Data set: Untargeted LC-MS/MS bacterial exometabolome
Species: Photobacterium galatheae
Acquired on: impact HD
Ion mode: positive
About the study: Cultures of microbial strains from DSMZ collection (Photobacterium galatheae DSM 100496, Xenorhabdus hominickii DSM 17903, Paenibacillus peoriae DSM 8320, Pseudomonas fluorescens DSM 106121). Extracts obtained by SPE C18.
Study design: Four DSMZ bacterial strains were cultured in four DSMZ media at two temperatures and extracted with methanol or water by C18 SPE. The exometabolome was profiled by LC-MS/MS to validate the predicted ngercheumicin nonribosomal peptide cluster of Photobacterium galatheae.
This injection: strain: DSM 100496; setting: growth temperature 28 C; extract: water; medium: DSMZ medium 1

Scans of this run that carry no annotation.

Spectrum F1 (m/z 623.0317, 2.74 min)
- pico 393.9611 intens. 159
- pico 413.9678 intens. 108
- pico 415.9623 intens. 82
- pico 455.9803 intens. 130
- pico 475.9873 intens. 143
- pico 477.9830 intens. 249
- pico 540.0027 intens. 786
- pico 541.0049 intens. 70
- pico 558.0142 intens. 275
- pico 623.0317 intens. 999

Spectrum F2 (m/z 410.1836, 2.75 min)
- pico 86.0480 intens. 65
- pico 119.0086 intens. 55
- pico 120.0399 intens. 134
- pico 136.0389 intens. 999
- pico 137.0411 intens. 96
- pico 146.0262 intens. 54
- pico 187.0796 intens. 60
- pico 205.0686 intens. 57
- pico 251.0810 intens. 417
- pico 252.0835 intens. 61

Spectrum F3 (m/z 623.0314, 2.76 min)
- pico 393.9612 intens. 154
- pico 413.9690 intens. 93
- pico 415.9629 intens. 95
- pico 455.9795 intens. 147
- pico 475.9879 intens. 166
- pico 477.9832 intens. 279
- pico 540.0029 intens. 741
- pico 541.0059 intens. 93
- pico 558.0134 intens. 257
- pico 623.0327 intens. 999

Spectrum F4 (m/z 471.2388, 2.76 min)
- pico 83.9964 intens. 275
- pico 86.0493 intens. 434
- pico 148.0254 intens. 746
- pico 159.0599 intens. 405
- pico 183.1199 intens. 509
- pico 197.1008 intens. 999
- pico 211.1180 intens. 304
- pico 245.0918 intens. 442
- pico 247.1064 intens. 326
- pico 261.1243 intens. 298

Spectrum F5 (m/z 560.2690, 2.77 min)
- pico 70.0138 intens. 81
- pico 86.0487 intens. 75
- pico 120.0402 intens. 212
- pico 141.0664 intens. 282
- pico 169.0655 intens. 396
- pico 217.1108 intens. 60
- pico 245.0918 intens. 999
- pico 246.0961 intens. 121
- pico 316.1479 intens. 117
- pico 560.2683 intens. 112

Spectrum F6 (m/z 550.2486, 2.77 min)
- pico 86.0491 intens. 115
- pico 136.0388 intens. 999
- pico 137.0429 intens. 121
- pico 188.0429 intens. 100
- pico 197.1007 intens. 138
- pico 223.0849 intens. 413
- pico 225.0975 intens. 98
- pico 230.0903 intens. 505
- pico 239.0811 intens. 119
- pico 245.0927 intens. 95

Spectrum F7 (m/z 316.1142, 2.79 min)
- pico 83.9959 intens. 125
- pico 130.0273 intens. 397
- pico 132.0431 intens. 197
- pico 144.0453 intens. 128
- pico 146.0248 intens. 500
- pico 149.0255 intens. 173
- pico 159.0587 intens. 375
- pico 170.0288 intens. 219
- pico 188.0421 intens. 999
- pico 225.0793 intens. 121

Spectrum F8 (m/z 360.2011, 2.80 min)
- pico 86.0487 intens. 999
- pico 104.9906 intens. 380
- pico 132.0639 intens. 310
- pico 155.0853 intens. 192
- pico 156.0680 intens. 345
- pico 163.0436 intens. 488
- pico 201.0968 intens. 804
- pico 213.0986 intens. 161
- pico 229.0958 intens. 138
- pico 247.1087 intens. 346

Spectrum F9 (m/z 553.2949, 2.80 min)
- pico 70.0137 intens. 66
- pico 86.0496 intens. 68
- pico 133.0233 intens. 56
- pico 136.0394 intens. 62
- pico 183.0836 intens. 39
- pico 197.1013 intens. 36
- pico 212.0788 intens. 29
- pico 213.0610 intens. 148
- pico 230.0905 intens. 999
- pico 231.0932 intens. 102

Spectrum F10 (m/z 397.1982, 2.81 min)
- pico 70.0142 intens. 127
- pico 83.9946 intens. 95
- pico 84.0323 intens. 94
- pico 86.0493 intens. 327
- pico 87.0525 intens. 108
- pico 116.0292 intens. 999
- pico 120.0418 intens. 559
- pico 132.0652 intens. 125
- pico 169.0278 intens. 114
- pico 202.1013 intens. 96

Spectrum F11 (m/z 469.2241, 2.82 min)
- pico 70.0132 intens. 178
- pico 83.9966 intens. 182
- pico 86.0484 intens. 150
- pico 102.0109 intens. 252
- pico 132.0641 intens. 198
- pico 181.0679 intens. 999
- pico 182.0703 intens. 147
- pico 197.1014 intens. 683
- pico 209.0665 intens. 570
- pico 243.1114 intens. 457

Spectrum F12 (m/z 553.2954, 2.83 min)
- pico 70.0138 intens. 81
- pico 86.0490 intens. 73
- pico 133.0243 intens. 54
- pico 183.0830 intens. 29
- pico 197.1017 intens. 39
- pico 212.0784 intens. 28
- pico 213.0623 intens. 151
- pico 230.0903 intens. 999
- pico 231.0948 intens. 128
- pico 343.1878 intens. 43

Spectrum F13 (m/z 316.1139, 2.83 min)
- pico 83.9960 intens. 122
- pico 104.9903 intens. 249
- pico 130.0269 intens. 382
- pico 132.0426 intens. 171
- pico 146.0242 intens. 365
- pico 149.0246 intens. 584
- pico 159.0587 intens. 358
- pico 170.0275 intens. 280
- pico 188.0430 intens. 999
- pico 225.0779 intens. 100

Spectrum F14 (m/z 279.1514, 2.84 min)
- pico 86.0489 intens. 335
- pico 98.9306 intens. 539
- pico 116.9454 intens. 227
- pico 120.0406 intens. 999
- pico 121.0444 intens. 170
- pico 134.9596 intens. 144
- pico 148.9887 intens. 124
- pico 152.9711 intens. 142
- pico 166.0523 intens. 108
- pico 194.9714 intens. 129

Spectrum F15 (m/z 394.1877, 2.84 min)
- pico 86.0488 intens. 200
- pico 120.0409 intens. 999
- pico 121.0433 intens. 137
- pico 136.0379 intens. 160
- pico 141.0655 intens. 108
- pico 148.9892 intens. 168
- pico 166.0542 intens. 396
- pico 201.0965 intens. 151
- pico 247.1077 intens. 124
- pico 281.0976 intens. 160

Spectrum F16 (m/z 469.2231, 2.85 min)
- pico 70.0134 intens. 175
- pico 83.9966 intens. 234
- pico 86.0488 intens. 224
- pico 102.0115 intens. 315
- pico 132.0639 intens. 294
- pico 181.0675 intens. 999
- pico 197.1002 intens. 630
- pico 209.0657 intens. 545
- pico 243.1120 intens. 473
- pico 338.1194 intens. 164

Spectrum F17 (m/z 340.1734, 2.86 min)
- pico 70.0143 intens. 143
- pico 72.0295 intens. 95
- pico 83.9964 intens. 306
- pico 86.0490 intens. 627
- pico 116.0299 intens. 999
- pico 129.0278 intens. 190
- pico 138.0545 intens. 64
- pico 183.0849 intens. 228
- pico 197.1012 intens. 826
- pico 198.1049 intens. 59

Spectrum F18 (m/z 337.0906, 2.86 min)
- pico 70.0130 intens. 134
- pico 83.9961 intens. 171
- pico 86.0490 intens. 292
- pico 110.0303 intens. 80
- pico 116.0301 intens. 999
- pico 120.0415 intens. 150
- pico 130.0280 intens. 70
- pico 166.0530 intens. 79
- pico 197.1002 intens. 450
- pico 337.0917 intens. 98

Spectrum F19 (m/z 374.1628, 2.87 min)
- pico 83.9968 intens. 499
- pico 86.0491 intens. 981
- pico 104.0098 intens. 353
- pico 120.0397 intens. 217
- pico 129.0262 intens. 295
- pico 132.9937 intens. 738
- pico 150.0241 intens. 560
- pico 181.0681 intens. 247
- pico 197.1013 intens. 999
- pico 215.1153 intens. 318

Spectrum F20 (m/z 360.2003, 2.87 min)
- pico 86.0493 intens. 725
- pico 104.9905 intens. 171
- pico 132.0641 intens. 350
- pico 155.0841 intens. 213
- pico 163.0426 intens. 253
- pico 183.0839 intens. 598
- pico 184.0858 intens. 88
- pico 197.1014 intens. 103
- pico 201.0961 intens. 999
- pico 202.0991 intens. 121

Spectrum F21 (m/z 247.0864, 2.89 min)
- pico 118.0246 intens. 212
- pico 130.0268 intens. 320
- pico 132.0431 intens. 423
- pico 142.0294 intens. 186
- pico 144.0453 intens. 229
- pico 146.0247 intens. 636
- pico 159.0588 intens. 999
- pico 160.0621 intens. 101
- pico 170.0286 intens. 275
- pico 188.0420 intens. 479

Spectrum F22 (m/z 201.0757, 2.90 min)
- pico 98.9309 intens. 999
- pico 115.0126 intens. 203
- pico 116.9451 intens. 689
- pico 117.0167 intens. 156
- pico 130.0268 intens. 314
- pico 132.0427 intens. 953
- pico 134.9588 intens. 462
- pico 142.0294 intens. 277
- pico 152.9727 intens. 179
- pico 159.0586 intens. 836

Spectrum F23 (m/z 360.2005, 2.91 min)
- pico 86.0487 intens. 804
- pico 104.9903 intens. 165
- pico 132.0637 intens. 286
- pico 155.0843 intens. 231
- pico 163.0424 intens. 171
- pico 183.0830 intens. 677
- pico 184.0681 intens. 114
- pico 201.0968 intens. 999
- pico 202.1008 intens. 153
- pico 275.0277 intens. 123

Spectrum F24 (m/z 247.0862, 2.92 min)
- pico 118.0244 intens. 274
- pico 130.0270 intens. 416
- pico 132.0432 intens. 457
- pico 142.0293 intens. 233
- pico 143.0368 intens. 94
- pico 144.0452 intens. 227
- pico 146.0249 intens. 706
- pico 159.0588 intens. 999
- pico 170.0289 intens. 316
- pico 188.0419 intens. 496

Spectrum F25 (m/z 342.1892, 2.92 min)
- pico 72.0301 intens. 231
- pico 83.9967 intens. 286
- pico 86.0492 intens. 434
- pico 116.0306 intens. 82
- pico 132.0639 intens. 330
- pico 138.0552 intens. 136
- pico 155.0848 intens. 149
- pico 183.0836 intens. 999
- pico 184.0877 intens. 147
- pico 248.0412 intens. 101

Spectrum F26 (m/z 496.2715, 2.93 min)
- pico 70.0138 intens. 315
- pico 159.0588 intens. 235
- pico 183.0467 intens. 206
- pico 183.1199 intens. 862
- pico 188.0426 intens. 369
- pico 201.0743 intens. 388
- pico 247.0856 intens. 221
- pico 266.0939 intens. 999
- pico 351.1900 intens. 818
- pico 352.1939 intens. 146

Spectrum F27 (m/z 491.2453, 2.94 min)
- pico 120.0407 intens. 662
- pico 159.0586 intens. 692
- pico 188.0422 intens. 860
- pico 199.0806 intens. 722
- pico 201.0756 intens. 880
- pico 227.0796 intens. 668
- pico 229.0939 intens. 563
- pico 245.1050 intens. 407
- pico 247.0865 intens. 599
- pico 344.1680 intens. 999

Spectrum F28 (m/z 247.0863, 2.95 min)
- pico 118.0247 intens. 275
- pico 130.0270 intens. 374
- pico 132.0432 intens. 440
- pico 142.0293 intens. 191
- pico 144.0452 intens. 246
- pico 146.0248 intens. 717
- pico 159.0590 intens. 999
- pico 160.0613 intens. 95
- pico 170.0289 intens. 264
- pico 188.0419 intens. 508

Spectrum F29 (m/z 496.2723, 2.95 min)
- pico 70.0136 intens. 305
- pico 159.0578 intens. 397
- pico 183.0460 intens. 205
- pico 183.1189 intens. 999
- pico 188.0433 intens. 746
- pico 201.0763 intens. 814
- pico 205.0710 intens. 387
- pico 247.0853 intens. 372
- pico 266.0948 intens. 915
- pico 351.1905 intens. 996

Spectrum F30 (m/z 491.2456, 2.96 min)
- pico 120.0398 intens. 954
- pico 188.0417 intens. 564
- pico 199.0802 intens. 921
- pico 201.0771 intens. 423
- pico 201.0953 intens. 515
- pico 217.1098 intens. 433
- pico 227.0794 intens. 999
- pico 229.0943 intens. 596
- pico 247.1056 intens. 475
- pico 344.1688 intens. 838
